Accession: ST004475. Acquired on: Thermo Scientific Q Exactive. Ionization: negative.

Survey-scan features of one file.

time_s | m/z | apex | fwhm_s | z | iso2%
85 | 210.842 | 7.7e4 | 13 | - | -
85 | 158.863 | 6.1e4 | 8 | - | -
85 | 394.281 | 6.0e4 | 12 | - | -
85 | 126.020 | 4.5e4 | 9 | - | -
86 | 156.866 | 3.6e5 | 8 | - | -
86 | 171.831 | 1.8e5 | 8 | - | -
86 | 218.817 | 9.0e4 | 6 | - | -
86 | 220.814 | 7.1e4 | 6 | - | -
86 | 193.108 | 5.6e4 | 22 | - | -
86 | 105.961 | 5.1e4 | 44 | - | -
86 | 221.067 | 4.3e4 | 20 | - | -
86 | 171.832 | 3.3e5 | 8 | - | -
86 | 138.860 | 1.4e5 | 11 | - | -
86 | 248.973 | 7.7e4 | 14 | - | -
86 | 177.837 | 7.4e4 | 6 | - | -
86 | 246.913 | 5.6e4 | 9 | - | -
86 | 210.931 | 5.4e4 | 19 | - | -
86 | 96.939 | 3.8e4 | 3 | - | -
87 | 173.842 | 2.5e5 | 5 | - | -
87 | 151.874 | 2.3e5 | 8 | - | -
87 | 97.965 | 5.5e4 | 8 | - | -
87 | 368.247 | 4.9e4 | 11 | - | -
87 | 175.840 | 2.7e5 | 5 | - | -
87 | 71.013 | 1.8e5 | 27 | - | -
87 | 177.860 | 9.8e4 | 3 | - | -
87 | 162.773 | 7.8e4 | 12 | - | -
87 | 152.937 | 6.9e4 | 16 | - | -
87 | 174.861 | 6.7e4 | 3 | - | -
87 | 236.799 | 5.8e4 | 2 | - | -
87 | 443.164 | 5.5e4 | 13 | - | -
87 | 282.984 | 4.9e4 | 5 | - | -
87 | 228.804 | 3.7e4 | 2 | - | -
88 | 192.959 | 3.3e5 | 21 | - | -
88 | 168.832 | 2.7e5 | 11 | - | -
88 | 166.833 | 2.2e5 | 21 | - | -
88 | 159.905 | 2.2e5 | 5 | - | -
88 | 138.890 | 1.3e5 | 6 | - | -
88 | 186.925 | 1.0e5 | 5 | - | -
88 | 180.860 | 1.0e5 | 7 | - | -
88 | 369.068 | 7.1e4 | 3 | - | -
